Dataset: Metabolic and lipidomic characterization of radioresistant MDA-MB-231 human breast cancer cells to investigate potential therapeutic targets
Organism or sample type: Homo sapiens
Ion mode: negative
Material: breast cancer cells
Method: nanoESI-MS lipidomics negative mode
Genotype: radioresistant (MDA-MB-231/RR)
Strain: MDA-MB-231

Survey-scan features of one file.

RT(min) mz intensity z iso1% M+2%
1.73 562.7 1.3e4 - - -
1.73 534.9 1.0e4 - - -
1.74 536.9 1.1e4 - - -
1.74 586.4 7.9e3 - - -
1.74 788.7 1.3e4 - - -
1.74 558.9 7.9e3 - - -
1.75 785.3 1.3e4 - - -
1.75 584.1 1.0e4 - - -
1.75 608.5 7.7e3 - - -
1.75 666.1 7.9e3 - - -
1.76 885.6 1.1e4 - - -
1.76 584.8 1.7e4 1 58 -
1.76 760.0 1.3e4 - - -
1.76 566.0 9.2e3 - - -
1.76 789.4 9.5e3 - - -
1.76 565.5 8.7e3 - - -
1.76 786.0 2.1e4 - - -
1.77 885.5 1.0e4 - - -
1.77 586.4 8.4e3 - - -
1.77 594.2 1.3e4 1 49 -
1.77 808.0 1.1e4 - - -
1.77 787.8 1.1e4 - - -
1.77 609.6 8.1e3 - - -
1.77 759.8 8.9e3 - - -
1.77 561.3 8.3e3 - - -
1.77 582.4 8.2e3 - - -
1.77 577.9 7.4e3 - - -
1.78 563.1 1.7e4 - - -
1.78 584.3 1.3e4 - - -
1.78 608.8 8.3e3 - - -
1.78 563.0 1.7e4 - - -
1.78 616.1 1.0e4 1 42 -
1.78 761.4 8.6e3 - - -
1.78 806.8 8.2e3 - - -
1.78 761.6 7.5e3 - - -
1.78 785.9 2.0e4 - - -
1.78 568.1 8.0e3 - - -
1.79 788.6 1.4e4 - - -
1.79 789.0 1.1e4 - - -
1.79 583.0 8.8e3 - - -
1.79 559.0 7.6e3 - - -
1.79 609.2 8.2e3 - - -
1.80 807.4 1.3e4 - - -
1.80 806.1 7.6e3 - - -
1.80 585.0 1.5e4 - - -
1.80 566.1 1.0e4 1 53 -
1.80 561.1 8.0e3 - - -
1.80 584.9 1.7e4 - - -
1.80 583.7 7.6e3 - - -
1.80 564.4 1.2e4 - - -
1.81 562.0 1.0e4 - - -
1.81 562.7 1.4e4 - - -
1.81 760.5 1.0e4 - - -
1.81 806.5 7.3e3 - - -
1.81 785.7 2.0e4 - - -
1.81 585.5 1.1e4 - - -
1.81 760.8 8.2e3 - - -
1.81 537.0 1.3e4 1 39 -
1.82 760.2 1.3e4 1 65 -
1.82 536.6 8.1e3 - - -
1.82 610.8 9.4e3 - - -
1.82 885.7 9.5e3 - - -
1.82 587.1 9.2e3 - - -
1.82 608.5 8.7e3 - - -
1.82 785.0 7.7e3 - - -
1.83 786.1 2.1e4 1 69 -
1.83 562.9 1.9e4 - - -
1.83 565.1 1.3e4 - - -
1.83 564.7 1.2e4 - - -
1.83 578.1 8.7e3 - - -
1.83 566.3 8.2e3 - - -
1.83 596.2 8.1e3 - - -
1.84 563.8 1.1e4 - - -
1.84 537.0 1.2e4 1 40 -
1.84 788.3 1.6e4 1 54 -
1.84 535.1 1.0e4 - - -
1.84 586.5 1.0e4 - - -
1.84 611.5 8.0e3 - - -
1.84 613.6 7.6e3 - - -
1.85 787.6 1.1e4 - - -
1.85 610.3 9.9e3 - - -
1.85 758.3 8.3e3 - - -
1.85 593.7 8.0e3 - - -
1.85 807.8 1.3e4 - - -
1.85 568.2 7.4e3 - - -
1.85 761.3 7.4e3 - - -
1.86 666.3 7.4e3 1 41 -
1.86 562.2 1.0e4 - - -
1.86 537.2 1.0e4 - - -
1.86 557.1 7.6e3 - - -
1.87 583.3 8.9e3 - - -
1.87 612.4 7.4e3 - - -
1.87 536.5 7.3e3 - - -
1.87 789.4 7.7e3 - - -
1.87 786.4 1.9e4 1 68 -
1.87 562.4 1.2e4 - - -
1.87 808.3 9.8e3 1 62 -
1.87 666.1 7.6e3 - - -
1.88 594.1 1.3e4 - - -
1.88 609.0 9.8e3 - - -
